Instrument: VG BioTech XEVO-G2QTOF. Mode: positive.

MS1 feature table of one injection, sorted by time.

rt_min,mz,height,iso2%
9.70,158.961,1.9e2,-
9.70,354.412,4.3e2,-
9.70,106.086,1.3e2,-
9.70,357.158,1.3e2,-
9.70,195.989,1.2e2,-
9.71,190.957,1.5e2,-
9.71,131.534,1.6e2,-
9.71,130.050,2.0e2,-
9.71,311.264,1.5e2,-
9.72,156.990,2.3e2,-
9.73,94.045,1.3e2,-
9.73,279.237,1.7e2,-
9.73,91.507,1.5e2,-
9.73,188.959,1.4e2,-
9.74,255.232,5.0e2,-
9.74,279.232,2.3e2,-
9.74,284.912,2.0e2,-
9.74,354.413,1.8e2,-
9.74,147.930,1.4e2,-
9.75,283.261,1.6e2,-
9.75,163.038,4.1e2,-
9.75,113.017,3.9e2,-
9.75,131.533,2.9e2,-
9.75,182.963,2.4e2,-
9.75,449.107,2.3e2,-
9.75,171.149,1.3e2,-
9.75,186.980,4.2e2,-
9.75,158.990,1.4e2,-
9.76,112.518,3.4e2,-
9.76,142.992,1.3e2,-
9.76,279.228,1.8e2,-
9.76,101.069,1.5e2,-
9.76,178.994,1.2e2,-
9.77,91.503,3.4e2,-
9.77,256.918,1.3e2,-
9.77,160.101,1.3e2,-
9.80,110.020,3.3e2,-
9.80,130.052,1.8e2,-
9.80,160.097,1.5e2,-
9.80,141.980,1.5e2,-
9.80,311.258,1.4e2,-
9.80,213.185,1.2e2,-
9.80,279.238,1.7e2,-
9.80,195.995,1.3e2,-
9.81,158.961,2.2e2,-
9.81,128.107,1.2e2,-
9.81,142.122,2.6e2,-
9.81,355.098,1.7e2,-
9.81,171.146,1.2e2,-
9.82,455.290,2.0e2,-
9.82,85.076,1.3e2,-
9.82,223.990,2.6e2,-
9.82,160.093,1.2e2,-
9.82,148.061,2.4e2,-
9.83,277.185,1.2e2,-
9.83,110.020,2.7e2,-
9.83,142.125,1.5e2,-
9.84,156.994,2.0e2,-
9.84,106.085,1.4e2,-
9.84,454.282,4.2e2,-
9.84,147.930,2.1e2,-
9.84,140.997,1.9e2,-
9.84,399.258,1.3e2,-
9.84,227.201,1.3e2,-
9.84,255.235,3.0e2,-
9.84,188.959,2.1e2,-
9.85,158.988,1.5e2,-
9.85,149.022,1.2e2,-
9.86,109.520,1.7e2,-
9.86,171.151,1.5e2,-
9.86,143.961,1.3e2,-
9.87,497.334,3.0e2,-
9.87,141.983,2.9e2,-
9.87,295.230,2.0e2,-
9.87,283.262,1.7e2,-
9.88,279.240,2.1e2,-
9.88,223.987,2.0e2,-
9.88,140.993,1.6e2,-
9.88,158.965,1.3e2,-
9.88,279.230,2.3e2,-
9.88,182.962,2.0e2,-
9.88,522.368,1.3e2,-
9.89,90.509,2.7e2,-
9.89,176.090,1.7e2,-
9.89,132.531,1.2e2,-
9.90,522.347,1.9e2,-
9.90,190.960,1.8e2,-
9.90,91.506,2.1e2,-
9.90,160.982,1.2e2,-
9.91,101.072,1.3e2,-
9.91,281.248,2.4e2,-
9.92,255.228,1.8e2,-
9.92,165.983,1.5e2,-
9.92,277.215,1.2e2,-
9.93,284.910,1.9e2,-
9.93,160.092,1.2e2,-
9.93,149.024,1.2e2,-
9.93,283.266,1.9e2,-
9.93,110.021,1.8e2,-
9.94,255.233,3.4e2,-
9.94,186.978,3.0e2,-
9.94,223.989,2.9e2,-
9.94,141.983,2.8e2,-
9.94,113.019,2.3e2,-
9.94,297.248,1.3e2,-
9.94,354.418,1.4e2,-
9.94,143.957,1.3e2,-
9.97,160.099,2.5e2,-
9.98,279.235,2.8e2,-
9.98,224.167,2.3e2,-
9.98,171.152,1.5e2,-
9.98,142.123,1.5e2,-
9.98,85.075,1.3e2,-
9.99,283.260,2.0e2,-
9.99,224.163,1.8e2,-
9.99,101.072,1.7e2,-
9.99,355.108,1.3e2,-
10.00,188.956,2.2e2,-
10.00,190.955,1.3e2,-
10.00,142.992,1.3e2,-
10.00,297.247,1.2e2,-
10.00,182.963,1.9e2,-
10.01,158.960,1.7e2,-
10.01,267.274,1.2e2,-
10.01,185.985,1.3e2,-
10.02,163.038,3.7e2,-
10.02,140.994,2.1e2,-
10.02,143.960,1.7e2,-
10.02,223.993,2.2e2,-
10.02,449.114,2.2e2,-
10.03,224.168,2.7e2,-
10.03,153.128,1.9e2,-
10.03,109.522,1.9e2,-
10.03,149.931,1.7e2,-
10.03,99.513,1.2e2,-
10.03,148.060,2.4e2,-
10.03,648.213,1.5e2,-
10.04,186.979,3.7e2,-
10.04,178.992,1.3e2,-
10.04,195.993,1.6e2,-
10.04,114.016,1.4e2,-
10.05,223.985,3.0e2,-
10.05,283.258,2.6e2,-
10.05,284.910,2.4e2,-
10.05,176.092,1.2e2,-
10.05,255.233,3.7e2,-
10.05,156.990,2.7e2,-
10.06,113.017,4.1e2,-
10.06,141.984,2.7e2,-
10.06,91.508,1.7e2,-
10.06,256.917,1.5e2,-
10.06,140.997,2.8e2,-
10.06,449.107,2.7e2,-
10.06,130.048,2.0e2,-
10.06,148.059,1.9e2,-
10.06,480.315,1.3e2,-
10.06,279.163,1.7e2,-
10.06,284.907,1.3e2,-
10.07,110.021,2.3e2,-
10.07,317.116,1.6e2,-
10.07,104.107,1.3e2,-
10.08,186.982,4.6e2,-
10.08,94.042,1.5e2,-
10.08,158.963,1.2e2,-
10.09,223.991,2.4e2,-
10.09,355.103,2.0e2,-
10.09,255.225,1.9e2,-
10.09,281.247,1.7e2,-
10.09,142.123,1.5e2,-
10.09,182.963,1.2e2,-
10.09,99.515,1.4e2,-
10.10,297.081,2.0e2,-
10.10,522.347,1.7e2,-
10.10,142.125,1.6e2,-
10.10,142.988,1.2e2,-
10.10,91.504,3.4e2,-
10.10,205.090,1.4e2,-
10.11,279.160,2.4e2,-
10.11,130.051,1.6e2,-
10.11,205.086,1.4e2,-
10.11,101.072,1.3e2,-
10.11,317.119,2.1e2,-
10.11,140.992,1.8e2,-
10.12,113.017,3.4e2,-
10.12,253.218,1.2e2,-
10.14,94.045,2.6e2,-
10.14,141.982,2.6e2,-
10.14,147.935,2.5e2,-
10.14,182.959,1.8e2,-
10.14,188.954,1.4e2,-
10.14,153.124,1.2e2,-
10.15,112.519,3.2e2,-
10.15,639.275,1.6e2,-
10.15,148.061,2.0e2,-
10.16,110.020,2.2e2,-
10.16,139.984,3.6e2,-
10.16,156.987,1.8e2,-
10.16,195.993,1.4e2,-
10.17,150.027,1.4e2,-
10.17,171.152,1.2e2,-
10.17,131.533,3.2e2,-
10.17,176.092,1.6e2,-
10.17,102.127,1.4e2,-
10.17,255.236,1.4e2,-
10.17,171.143,1.3e2,-
10.17,156.994,1.9e2,-
10.17,109.521,1.8e2,-
10.19,256.922,1.7e2,-
10.19,153.960,1.6e2,-
10.19,142.120,1.5e2,-
10.19,176.086,1.2e2,-
10.19,174.958,1.2e2,-
10.19,188.959,3.2e2,-
10.19,147.930,1.9e2,-
10.19,101.069,1.6e2,-
10.19,140.999,1.4e2,-
10.20,223.989,3.9e2,-
10.20,141.980,2.7e2,-
10.20,112.521,1.7e2,-
10.20,151.034,1.3e2,-
10.20,185.990,1.6e2,-
10.20,153.130,1.3e2,-
10.21,143.956,1.6e2,-
10.21,130.052,1.5e2,-
10.21,141.984,2.2e2,-
10.21,224.167,2.1e2,-
10.22,163.039,4.3e2,-
10.22,190.957,1.7e2,-
10.22,142.124,1.7e2,-
10.22,449.115,1.9e2,-
10.22,160.093,1.8e2,-
10.22,85.075,1.4e2,-
10.23,188.955,2.1e2,-
10.23,182.964,2.8e2,-
10.23,94.045,2.6e2,-
10.23,281.249,1.9e2,-
10.23,141.980,1.7e2,-
10.23,147.933,1.3e2,-
10.24,186.978,2.8e2,-
10.24,112.518,3.4e2,-
10.24,255.239,2.2e2,-
10.24,156.991,1.7e2,-
10.24,114.016,1.6e2,-
10.25,223.992,2.8e2,-
10.25,85.077,1.9e2,-
10.25,149.930,2.1e2,-
10.26,182.959,2.0e2,-
10.26,106.087,1.6e2,-
10.26,140.995,2.6e2,-
10.26,131.535,1.3e2,-
10.27,142.121,2.3e2,-
10.27,279.224,1.2e2,-
10.27,284.913,2.1e2,-
10.27,355.106,1.6e2,-
10.27,102.033,1.2e2,-
10.27,381.073,1.2e2,-
10.28,139.991,3.6e2,-
10.28,101.070,1.6e2,-
10.28,110.021,2.3e2,-
10.28,151.035,1.6e2,-
10.28,149.026,1.5e2,-
10.28,156.989,1.4e2,-
10.28,281.244,1.3e2,-
10.28,104.108,1.2e2,-
10.29,111.519,4.4e2,-
10.29,149.022,2.5e2,-
10.29,171.144,1.2e2,-
10.29,141.987,2.1e2,-
10.29,147.931,1.6e2,-
10.32,141.980,2.0e2,-
10.32,171.147,1.8e2,-
10.32,148.059,1.8e2,-
10.32,112.518,2.9e2,-
10.32,109.521,1.3e2,-
10.33,255.230,3.1e2,-
10.33,449.112,1.7e2,-
10.33,153.956,1.2e2,-
10.33,409.274,2.2e2,-
10.33,142.989,1.5e2,-
10.33,130.050,2.3e2,-
10.33,186.987,2.0e2,-
10.34,355.101,1.5e2,-
10.34,142.126,1.4e2,-
10.34,160.091,1.3e2,-
10.34,180.005,1.3e2,-
10.35,128.107,1.4e2,-
10.35,223.983,2.5e2,-
10.35,132.532,1.2e2,-
10.36,381.082,2.1e2,-
10.36,156.993,1.9e2,-
10.36,176.086,1.5e2,-
10.36,102.126,1.4e2,-
10.37,223.992,3.0e2,-
10.37,109.523,1.4e2,-
10.37,147.928,1.3e2,-
10.37,188.954,1.2e2,-
10.37,281.248,2.2e2,-
10.37,142.122,1.7e2,-
10.38,114.015,2.6e2,-
10.38,130.051,2.1e2,-
10.38,140.997,2.6e2,-
10.38,267.266,1.5e2,-
10.39,148.061,2.3e2,-
10.39,91.506,1.9e2,-
10.39,132.532,1.5e2,-
10.39,355.096,1.2e2,-
10.39,223.985,2.5e2,-
10.39,255.233,1.9e2,-
10.39,147.934,1.3e2,-
10.39,224.987,1.3e2,-
10.39,284.908,2.0e2,-
10.39,156.991,1.9e2,-
10.39,176.092,1.8e2,-
10.40,381.076,1.3e2,-
10.40,284.271,2.0e2,-
10.41,188.956,1.6e2,-
10.41,279.230,1.4e2,-
10.41,113.017,3.8e2,-
10.41,163.035,3.5e2,-
10.41,178.989,1.3e2,-
10.42,224.168,1.6e2,-
10.42,141.981,2.6e2,-
10.42,297.247,1.5e2,-
10.42,600.426,1.2e2,-
10.42,267.271,1.2e2,-
10.42,142.991,1.2e2,-
10.43,91.503,3.7e2,-
10.43,449.116,2.2e2,-
10.43,186.979,2.8e2,-
10.43,354.409,1.2e2,-
10.44,182.961,4.4e2,-
10.44,147.929,2.6e2,-
10.44,228.235,1.4e2,-
10.44,143.959,1.3e2,-
10.45,149.927,1.5e2,-
10.45,163.039,4.4e2,-
10.45,284.268,2.0e2,-
10.46,255.209,3.1e2,-
10.46,148.061,2.9e2,-
10.46,158.960,1.4e2,-
10.46,160.983,1.4e2,-
10.46,301.216,3.8e2,-
10.46,255.219,3.2e2,-
10.46,140.994,2.4e2,-
10.46,156.988,1.8e2,-
10.46,149.024,1.5e2,-
10.46,106.083,1.2e2,-
10.47,301.211,4.0e2,-
10.47,190.957,1.6e2,-
10.47,171.141,1.2e2,-
10.49,110.019,3.2e2,-
10.49,130.050,2.8e2,-
10.49,85.076,1.8e2,-
10.49,149.933,1.7e2,-
10.49,302.220,1.7e2,-
10.49,132.530,1.3e2,-
10.49,284.265,1.4e2,-
10.49,299.258,1.2e2,-
10.50,106.087,1.4e2,-
10.50,112.519,4.1e2,-
10.50,114.017,1.8e2,-
10.51,255.231,2.2e2,-
10.51,109.521,1.6e2,-
10.52,281.249,1.7e2,-
10.52,156.992,1.9e2,-
10.52,439.181,1.4e2,-
10.52,102.127,1.2e2,-
10.53,91.504,3.8e2,-
10.53,188.958,2.6e2,-
10.53,149.930,1.5e2,-
10.53,132.530,1.6e2,-
10.53,186.979,2.2e2,-
10.54,284.910,3.8e2,-
10.54,85.074,1.7e2,-
10.55,130.047,1.5e2,-
10.55,178.989,1.2e2,-
10.55,112.517,2.3e2,-
10.55,353.090,1.3e2,-
10.55,101.071,1.6e2,-
10.55,112.522,1.4e2,-
10.55,449.103,1.4e2,-
10.56,267.270,2.8e2,-
10.56,223.990,5.0e2,-
10.56,106.089,1.6e2,-
10.57,148.061,1.5e2,-
10.57,265.250,1.4e2,-
10.57,190.954,1.4e2,-
10.57,140.998,1.8e2,-
10.57,279.227,1.6e2,-
10.58,110.020,2.7e2,-
10.58,91.506,2.6e2,-
10.58,449.110,2.2e2,-
10.59,142.123,1.2e2,-
10.59,255.233,2.5e2,-
10.59,101.068,1.8e2,-
10.59,224.166,1.6e2,-
10.60,284.914,1.8e2,-
10.60,178.991,1.5e2,-
10.61,224.162,1.6e2,-
10.61,141.981,3.6e2,-
